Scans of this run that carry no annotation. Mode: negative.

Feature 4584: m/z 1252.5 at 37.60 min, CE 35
870.3 10
900.3 8
1032.3 100
1033.3 33

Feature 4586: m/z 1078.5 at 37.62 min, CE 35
1032.3 100

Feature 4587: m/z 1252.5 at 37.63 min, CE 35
870.4 10
900.3 8
1032.3 100
1033.3 34

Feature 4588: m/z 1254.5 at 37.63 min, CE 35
870.3 9
871.3 4
900.4 7
1032.3 100
1033.3 41
1034.3 12

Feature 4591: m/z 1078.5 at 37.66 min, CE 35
1032.3 100

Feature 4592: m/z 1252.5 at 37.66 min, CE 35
870.4 10
900.3 10
1032.3 100
1033.4 38

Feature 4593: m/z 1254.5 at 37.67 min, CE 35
870.3 8
900.3 6
1032.3 100
1033.3 44
1034.3 10

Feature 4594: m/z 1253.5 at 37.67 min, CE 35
870.3 9
900.3 8
1032.3 100
1033.4 31
1034.3 8

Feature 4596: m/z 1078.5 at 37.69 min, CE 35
1032.3 100

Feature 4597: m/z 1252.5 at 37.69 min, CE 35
870.4 13
900.3 8
1032.3 100
1033.3 33

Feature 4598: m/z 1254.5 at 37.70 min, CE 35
870.4 8
871.4 4
900.3 8
1032.3 100
1033.3 45
1034.4 9

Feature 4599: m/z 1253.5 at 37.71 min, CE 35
870.4 10
900.3 9
1032.3 100
1033.3 30
1034.4 8

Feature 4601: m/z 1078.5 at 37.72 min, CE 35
1032.3 100

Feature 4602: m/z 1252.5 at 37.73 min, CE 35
870.3 11
871.4 6
900.3 10
1032.3 100
1033.3 42

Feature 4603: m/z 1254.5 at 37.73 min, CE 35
870.3 9
871.4 4
900.3 7
1032.3 100
1033.3 44
1034.4 10

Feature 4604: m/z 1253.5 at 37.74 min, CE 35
870.3 10
900.3 7
1032.3 100
1033.3 30
1034.4 13

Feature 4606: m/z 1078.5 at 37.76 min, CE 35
1032.3 100

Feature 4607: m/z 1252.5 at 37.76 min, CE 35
870.3 11
900.3 9
901.4 4
1032.3 100
1033.4 41

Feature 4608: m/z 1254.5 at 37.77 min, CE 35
870.3 8
900.4 8
1032.3 100
1033.3 46
1034.3 11

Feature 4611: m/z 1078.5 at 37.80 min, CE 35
1032.3 100

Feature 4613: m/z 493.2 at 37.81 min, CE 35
447.1 100
448.1 19

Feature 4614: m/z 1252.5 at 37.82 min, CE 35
870.3 10
871.3 6
900.4 6
901.4 6
1031.6 4
1032.3 100
1033.3 46
1204.1 5

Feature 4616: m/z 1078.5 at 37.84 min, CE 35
1032.3 100

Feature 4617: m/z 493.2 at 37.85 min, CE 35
447.1 100
448.1 17

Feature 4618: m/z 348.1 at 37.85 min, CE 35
207.0 100
208.0 4
278.8 8
290.9 36
304.0 93
305.1 5

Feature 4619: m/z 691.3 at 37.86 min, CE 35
221.1 24
262.7 40
335.1 63
587.1 85
588.4 33
589.1 64
590.1 18
621.8 19
631.0 100
632.0 34
644.1 24
645.0 19
645.7 20
657.1 36
659.3 15
672.6 26
673.3 21
674.2 16

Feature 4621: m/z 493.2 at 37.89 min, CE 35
447.1 100
448.1 14

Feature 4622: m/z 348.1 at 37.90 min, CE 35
207.0 99
278.8 6
290.9 40
304.1 100
305.1 5

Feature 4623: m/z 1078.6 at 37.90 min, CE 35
1032.3 100

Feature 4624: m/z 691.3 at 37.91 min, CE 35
220.9 6
262.8 22
317.0 6
335.0 31
425.1 13
587.2 100
588.3 44
589.2 34
590.2 9
623.2 6
630.4 6
631.1 41
632.1 16
643.6 14
645.0 8
645.9 8
657.1 10
673.2 16

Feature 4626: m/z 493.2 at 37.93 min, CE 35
447.1 100
448.1 22

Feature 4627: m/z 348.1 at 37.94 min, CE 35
207.1 92
278.9 6
290.9 38
304.0 100
305.0 7

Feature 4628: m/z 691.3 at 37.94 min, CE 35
221.0 5
262.2 4
263.1 9
334.5 5
335.2 22
425.3 5
587.1 100
588.2 27
589.2 20
631.1 17
632.0 5
643.7 10
645.2 10
646.0 4
657.0 6
659.0 4
673.4 7

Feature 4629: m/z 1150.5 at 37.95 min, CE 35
1044.4 5
1104.2 100

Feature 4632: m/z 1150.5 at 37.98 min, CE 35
1044.4 4
1104.2 100

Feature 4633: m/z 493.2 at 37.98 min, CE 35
447.1 100
448.2 24

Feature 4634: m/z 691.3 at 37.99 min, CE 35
221.1 5
262.9 5
335.1 18
425.2 8
587.2 100
588.3 30
589.3 12
631.0 10
643.7 6

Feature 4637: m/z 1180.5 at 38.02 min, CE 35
1134.3 100

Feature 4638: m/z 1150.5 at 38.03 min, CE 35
1044.2 6
1103.7 7
1104.3 100

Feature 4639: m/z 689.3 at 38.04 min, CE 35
425.3 8
587.2 100
588.2 31
641.9 6
643.8 5

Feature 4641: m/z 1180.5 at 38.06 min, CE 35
1134.3 100

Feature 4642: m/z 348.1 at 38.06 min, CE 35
207.0 97
208.1 4
278.9 7
290.8 36
304.0 100
305.0 7

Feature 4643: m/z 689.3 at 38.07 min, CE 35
425.1 10
587.1 100
588.1 27

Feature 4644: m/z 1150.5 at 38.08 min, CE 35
1044.3 4
1104.2 100

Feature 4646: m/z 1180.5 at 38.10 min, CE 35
1134.3 100

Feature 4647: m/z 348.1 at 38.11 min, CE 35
207.0 93
208.1 6
279.0 6
290.9 39
304.0 100
305.2 7

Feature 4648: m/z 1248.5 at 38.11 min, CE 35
1202.1 100

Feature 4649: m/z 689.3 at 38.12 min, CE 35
425.2 10
587.1 100
588.2 29
641.6 6
671.2 5

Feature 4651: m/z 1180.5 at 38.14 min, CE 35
1134.2 100

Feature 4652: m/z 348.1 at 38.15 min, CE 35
207.0 100
208.1 4
278.9 7
290.9 41
304.0 100
305.2 6

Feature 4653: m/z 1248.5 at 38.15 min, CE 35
1202.1 100

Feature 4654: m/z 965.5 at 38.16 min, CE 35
919.4 100

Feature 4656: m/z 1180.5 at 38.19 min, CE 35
1134.2 100

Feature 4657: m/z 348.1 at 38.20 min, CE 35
207.0 96
279.0 7
290.9 35
304.0 100
305.1 5

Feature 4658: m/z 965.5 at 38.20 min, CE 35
919.3 100

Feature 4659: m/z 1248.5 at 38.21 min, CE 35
1202.1 100

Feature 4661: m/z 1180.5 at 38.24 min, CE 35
1134.3 100

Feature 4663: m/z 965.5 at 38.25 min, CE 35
919.4 100

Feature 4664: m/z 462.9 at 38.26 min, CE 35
219.0 6
220.9 6
394.9 6
404.2 21
404.9 100
405.8 15

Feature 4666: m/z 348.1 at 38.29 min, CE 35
207.0 97
208.1 4
278.8 6
290.8 41
304.0 100
305.1 7

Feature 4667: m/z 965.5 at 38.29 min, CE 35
919.3 100

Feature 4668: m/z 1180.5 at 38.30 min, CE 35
668.0 6
710.0 6
1133.8 24
1134.4 100

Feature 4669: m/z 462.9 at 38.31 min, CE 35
218.9 6
221.0 7
404.0 21
404.8 100
405.9 17

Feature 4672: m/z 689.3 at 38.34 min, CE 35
262.9 4
425.2 11
587.2 100
588.2 29
620.5 5
641.7 21
643.5 4
644.1 4

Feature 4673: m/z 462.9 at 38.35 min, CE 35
219.1 7
220.9 5
395.0 5
404.0 18
404.9 100
405.8 16

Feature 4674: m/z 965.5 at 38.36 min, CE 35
600.6 5
744.2 4
803.1 4
917.3 5
919.3 100
946.5 5

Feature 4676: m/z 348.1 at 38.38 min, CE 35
207.0 100
208.1 4
278.9 6
290.8 39
304.0 96
305.1 5

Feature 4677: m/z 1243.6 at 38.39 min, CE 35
928.7 35
1005.5 27
1035.8 30
1104.9 19
1124.3 32
1150.2 21
1159.7 29
1164.4 18
1166.5 19
1179.6 19
1194.7 57
1195.6 39
1196.6 72
1197.4 100
1198.1 41
1221.5 67
1222.8 62
1223.6 35

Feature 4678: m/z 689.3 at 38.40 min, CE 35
221.1 5
262.8 6
425.2 15
525.4 4
587.2 100
588.3 32
620.7 4
641.9 12
642.8 12
643.7 11
666.9 4
671.2 5

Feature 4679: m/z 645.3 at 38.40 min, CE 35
425.1 11
483.1 9
576.8 5
587.2 100
588.2 22
621.2 29
627.2 10

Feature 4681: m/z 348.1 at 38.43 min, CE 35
207.0 100
208.0 4
278.9 7
290.9 41
304.0 99
305.1 7

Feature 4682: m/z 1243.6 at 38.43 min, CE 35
718.6 29
919.3 22
1002.7 33
1080.2 20
1111.2 27
1133.4 20
1148.5 22
1153.0 23
1173.4 26
1176.4 29
1195.0 77
1195.8 31
1197.5 100
1199.2 58
1214.8 20
1221.6 29
1222.3 33
1232.5 44

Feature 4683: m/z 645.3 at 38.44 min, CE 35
425.1 19
426.2 5
483.3 9
569.2 5
587.2 100
588.2 31
597.7 6
598.6 5
599.6 7
621.0 29
621.7 20
627.2 12

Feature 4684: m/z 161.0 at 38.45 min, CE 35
73.0 4
103.0 4
124.9 67
125.9 3
142.9 6
161.0 100
